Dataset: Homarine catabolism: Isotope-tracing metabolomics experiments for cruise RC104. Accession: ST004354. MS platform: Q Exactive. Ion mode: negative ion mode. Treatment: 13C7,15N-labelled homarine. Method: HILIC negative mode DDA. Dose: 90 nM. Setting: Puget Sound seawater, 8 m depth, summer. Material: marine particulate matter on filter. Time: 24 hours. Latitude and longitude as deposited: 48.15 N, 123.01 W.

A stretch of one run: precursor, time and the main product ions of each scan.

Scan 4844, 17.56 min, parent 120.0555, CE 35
strong (>30%): 120.0557
medium (5-30%): 94.9919
weak (<5%): 65.0133 79.0290 61.9872 105.0322 93.0082 65.9973 63.0618

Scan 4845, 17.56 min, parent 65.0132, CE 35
strong (>30%): 65.0134
weak (<5%): 64.0055

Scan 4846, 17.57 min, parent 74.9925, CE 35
strong (>30%): 74.9926
weak (<5%): 59.9661 72.9919 52.0553 57.0053

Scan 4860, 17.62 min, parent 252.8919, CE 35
strong (>30%): 232.8958
medium (5-30%): 219.9061 74.9926 90.9702 252.8923
weak (<5%): 234.9340 166.9233 226.9356 239.9015

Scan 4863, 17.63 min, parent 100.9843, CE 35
strong (>30%): 58.0286 56.9946 60.9920 74.9926
medium (5-30%): 61.9508

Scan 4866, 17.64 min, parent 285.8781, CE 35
strong (>30%): 285.8783 272.8888
medium (5-30%): 232.8960 74.9925 219.9058 212.0751 156.9425 226.9568 61.9872 276.1625 215.2220 201.1206
weak (<5%): 76.9802 57.9966 210.2512 206.8733 148.0104 96.8631

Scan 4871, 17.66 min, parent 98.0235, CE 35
strong (>30%): 98.0236
weak (<5%): 66.0086 70.0286 80.0243 83.0493 68.0414

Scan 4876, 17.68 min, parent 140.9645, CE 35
strong (>30%): 74.9926
medium (5-30%): 63.9613
weak (<5%): 114.0085 99.0551

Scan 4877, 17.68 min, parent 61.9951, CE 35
strong (>30%): 61.9872 61.9952
weak (<5%): 60.9920

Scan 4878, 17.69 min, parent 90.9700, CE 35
strong (>30%): 90.9702
medium (5-30%): 74.9896 50.0025
weak (<5%): 65.0133 58.0325 51.9657

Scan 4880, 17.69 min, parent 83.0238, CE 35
strong (>30%): 83.0239
weak (<5%): 65.0133 65.9974 68.0004

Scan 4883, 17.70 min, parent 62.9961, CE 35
strong (>30%): 62.9962
weak (<5%): 60.9919

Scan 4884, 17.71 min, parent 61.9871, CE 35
strong (>30%): 61.9872 61.9952
weak (<5%): 60.9919

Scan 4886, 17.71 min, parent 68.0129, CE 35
strong (>30%): 68.0130 50.0024
weak (<5%): 65.9974

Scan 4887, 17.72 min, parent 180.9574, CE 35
strong (>30%): 74.9926 140.9646
medium (5-30%): 158.9753
weak (<5%): 180.9574

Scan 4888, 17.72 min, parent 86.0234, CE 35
strong (>30%): 86.0236
weak (<5%): 66.0475 59.0126

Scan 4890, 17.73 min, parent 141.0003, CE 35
strong (>30%): 74.9926
medium (5-30%): 63.9612 141.0007
weak (<5%): 114.0088 75.9935 99.0552

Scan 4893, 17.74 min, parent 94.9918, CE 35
strong (>30%): 76.9688 94.9918

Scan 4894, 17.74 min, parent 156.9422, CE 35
strong (>30%): 90.9702
medium (5-30%): 93.0528 130.0401 156.9429

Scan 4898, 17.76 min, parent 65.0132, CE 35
strong (>30%): 65.0133
weak (<5%): 64.0055

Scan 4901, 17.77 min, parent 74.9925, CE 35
strong (>30%): 74.9926
weak (<5%): 59.9661 72.9920

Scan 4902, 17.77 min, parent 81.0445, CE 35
strong (>30%): 81.0446
medium (5-30%): 65.0133 64.0180
weak (<5%): 78.9578 61.9319 59.0040 73.0793

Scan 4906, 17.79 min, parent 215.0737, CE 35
strong (>30%): 215.0737 148.9610
medium (5-30%): 66.9648 149.1156 65.9570 147.1001 174.9405 192.9513 144.0081
weak (<5%): 143.9998 142.9965 188.9538 93.0527 74.9926 138.0387 92.0494 158.0075 159.0109

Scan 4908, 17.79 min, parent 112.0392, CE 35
strong (>30%): 112.0392 68.9946 63.9766
medium (5-30%): 61.0839 57.0333 64.0075 102.1362 108.1289

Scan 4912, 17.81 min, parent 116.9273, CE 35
strong (>30%): 116.9274
medium (5-30%): 99.9246 90.0085 73.0283
weak (<5%): 90.9701 57.0335

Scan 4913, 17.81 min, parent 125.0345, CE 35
strong (>30%): 125.0348 67.0290 65.9974
medium (5-30%): 87.0468 63.9760 94.8776 50.9528 75.9992 80.8903 111.9033 54.0139

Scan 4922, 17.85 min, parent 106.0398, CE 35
strong (>30%): 106.0399
medium (5-30%): 65.0134 64.0181
weak (<5%): 79.0289

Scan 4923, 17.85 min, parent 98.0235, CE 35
strong (>30%): 98.0236
weak (<5%): 70.0285 80.0241 66.0086

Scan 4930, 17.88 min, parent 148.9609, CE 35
strong (>30%): 148.9610 74.9926
medium (5-30%): 106.0398
weak (<5%): 65.0132 122.0235

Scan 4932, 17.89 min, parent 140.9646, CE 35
strong (>30%): 74.9926
medium (5-30%): 63.9613
weak (<5%): 99.0553 114.0087

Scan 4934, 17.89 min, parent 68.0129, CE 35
strong (>30%): 68.0130 50.0024
weak (<5%): 65.9974

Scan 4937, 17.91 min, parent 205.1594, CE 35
strong (>30%): 205.1594
weak (<5%): 56.9946 164.9385 190.9180 90.9702 148.9610 189.1279 59.9841 138.9131 74.9926 166.0536 163.0618 136.0507 162.0665

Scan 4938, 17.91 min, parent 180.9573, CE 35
strong (>30%): 74.9926 140.9646
medium (5-30%): 158.9754
weak (<5%): 180.9573

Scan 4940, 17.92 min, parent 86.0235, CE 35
strong (>30%): 86.0236
medium (5-30%): 73.1048 54.8945 59.0503

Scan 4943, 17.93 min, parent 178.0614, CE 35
strong (>30%): 178.0614 109.0397 136.0507 65.9974 137.9396 56.9946 151.0618 65.0134 122.9663 81.0447 82.0399 137.0346 151.0502
medium (5-30%): 108.0557 119.0239 160.0505 64.0100 143.1191

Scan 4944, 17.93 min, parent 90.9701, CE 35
strong (>30%): 90.9702
medium (5-30%): 74.9896 50.0024
weak (<5%): 64.0180 59.9662 56.9147 56.9333

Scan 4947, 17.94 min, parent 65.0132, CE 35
strong (>30%): 65.0133
weak (<5%): 64.0055

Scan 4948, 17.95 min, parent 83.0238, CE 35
strong (>30%): 83.0239
weak (<5%): 65.0133 68.0004

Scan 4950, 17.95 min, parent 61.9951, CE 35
strong (>30%): 61.9872 61.9952
weak (<5%): 60.9919

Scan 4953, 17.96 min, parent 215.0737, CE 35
strong (>30%): 215.0737
medium (5-30%): 148.9610 66.9649 65.9570 149.1156 147.1000 174.9406 192.9511
weak (<5%): 144.0081 93.0528 143.9999 142.9965 188.9539 74.9926 159.0112 92.0494 138.0385 139.0420

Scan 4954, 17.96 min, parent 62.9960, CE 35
strong (>30%): 62.9962

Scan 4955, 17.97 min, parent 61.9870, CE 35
strong (>30%): 61.9872 61.9952
weak (<5%): 60.9920

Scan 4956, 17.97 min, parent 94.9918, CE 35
strong (>30%): 76.9688 94.9918

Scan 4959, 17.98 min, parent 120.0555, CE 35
strong (>30%): 120.0556
medium (5-30%): 94.9918
weak (<5%): 79.0291 65.0133 93.0083 61.9871 105.0320 88.9214 76.0280 87.0577 83.9729 83.0061

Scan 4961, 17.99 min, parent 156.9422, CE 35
strong (>30%): 90.9702
medium (5-30%): 93.0528 156.9429
weak (<5%): 130.0401

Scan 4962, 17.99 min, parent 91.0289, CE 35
strong (>30%): 91.0290
medium (5-30%): 50.0024 74.9896
weak (<5%): 64.0181 65.0134

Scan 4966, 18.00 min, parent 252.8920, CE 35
strong (>30%): 232.8959
medium (5-30%): 219.9064 74.9926 252.8925 90.9701
weak (<5%): 234.9341 216.9229 156.9424 212.9055

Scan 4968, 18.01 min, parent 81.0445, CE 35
strong (>30%): 81.0446
medium (5-30%): 65.0133
weak (<5%): 64.0181 78.9578

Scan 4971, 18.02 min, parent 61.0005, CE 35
strong (>30%): 60.9919

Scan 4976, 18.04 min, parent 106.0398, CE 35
strong (>30%): 106.0399
medium (5-30%): 65.0133 64.0181
weak (<5%): 79.0289

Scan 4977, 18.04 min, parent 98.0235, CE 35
strong (>30%): 98.0236
weak (<5%): 70.0286 89.0689

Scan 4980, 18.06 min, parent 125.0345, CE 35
strong (>30%): 125.0348 67.0291 65.9974
medium (5-30%): 110.0475 96.9856 62.0496 61.9328

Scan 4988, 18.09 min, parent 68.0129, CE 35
strong (>30%): 68.0130 50.0025
weak (<5%): 65.9974

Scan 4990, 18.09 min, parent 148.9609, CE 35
strong (>30%): 148.9610 74.9926
medium (5-30%): 106.0400
weak (<5%): 65.0133 65.9974 121.0505 75.9934 67.0289

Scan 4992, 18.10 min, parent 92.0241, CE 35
strong (>30%): 65.0133 92.0242
medium (5-30%): 50.0025

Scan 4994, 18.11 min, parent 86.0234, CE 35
strong (>30%): 86.0236
medium (5-30%): 73.1016 69.9171 61.9179

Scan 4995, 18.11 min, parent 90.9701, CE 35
strong (>30%): 90.9702
medium (5-30%): 74.9895 50.0024
weak (<5%): 64.0181 59.9661 72.9489 69.8911 82.9286 73.0609

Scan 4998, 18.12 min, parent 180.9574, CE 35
strong (>30%): 74.9926 140.9646
medium (5-30%): 158.9754
weak (<5%): 180.9574

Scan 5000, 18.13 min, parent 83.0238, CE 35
strong (>30%): 83.0239
weak (<5%): 65.0133 65.9973 68.0005

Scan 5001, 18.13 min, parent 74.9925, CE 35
strong (>30%): 74.9926
weak (<5%): 59.9661 72.9919 57.9923 63.9223

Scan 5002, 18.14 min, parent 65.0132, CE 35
strong (>30%): 65.0133
weak (<5%): 64.0055

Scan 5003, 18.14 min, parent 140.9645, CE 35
strong (>30%): 74.9926
medium (5-30%): 63.9613 99.0552
weak (<5%): 114.0087

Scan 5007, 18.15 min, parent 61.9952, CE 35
strong (>30%): 61.9872 61.9953
weak (<5%): 60.9920

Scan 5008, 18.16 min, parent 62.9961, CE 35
strong (>30%): 62.9962

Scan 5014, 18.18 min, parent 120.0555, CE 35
strong (>30%): 120.0556
medium (5-30%): 94.9918
weak (<5%): 79.0289 65.0133 61.9872 93.0082 105.0320 65.9973 78.0333 117.9208

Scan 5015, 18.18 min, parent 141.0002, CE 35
strong (>30%): 74.9926
medium (5-30%): 141.0006 63.9612
weak (<5%): 114.0086

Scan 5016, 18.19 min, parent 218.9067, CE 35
strong (>30%): 215.0345 145.9768 96.9590 163.1443 96.9059 60.0387

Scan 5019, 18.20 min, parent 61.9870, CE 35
strong (>30%): 61.9872 61.9952
weak (<5%): 60.9920

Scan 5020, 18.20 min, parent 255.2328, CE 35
strong (>30%): 255.2330
weak (<5%): 148.9611 236.9101 214.9340 235.9044 188.9539 156.9423 220.2750 192.9511 174.9406 232.9439 172.9159 74.9926 234.8925 90.9701 228.0887 221.9032 222.9143

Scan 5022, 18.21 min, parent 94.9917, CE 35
strong (>30%): 76.9688 94.9918

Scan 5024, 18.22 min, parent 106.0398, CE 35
strong (>30%): 106.0399
medium (5-30%): 65.0133 64.0181
weak (<5%): 79.0290 59.9953

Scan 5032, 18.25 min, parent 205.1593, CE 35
strong (>30%): 205.1594
weak (<5%): 56.9946 164.9387 190.9182 148.9611 90.9701 74.9925 189.1280 138.9136 178.0619 59.9841 163.0618 120.0557 166.0537 136.0502

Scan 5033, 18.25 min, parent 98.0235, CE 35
strong (>30%): 98.0235
weak (<5%): 66.0087 80.0131 56.0476 86.0057

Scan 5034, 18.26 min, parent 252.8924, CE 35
strong (>30%): 232.8958 219.9060
medium (5-30%): 74.9926 252.8925 90.9702 165.0189
weak (<5%): 166.9236 234.9332 239.9027 232.8757 241.9006 216.9229
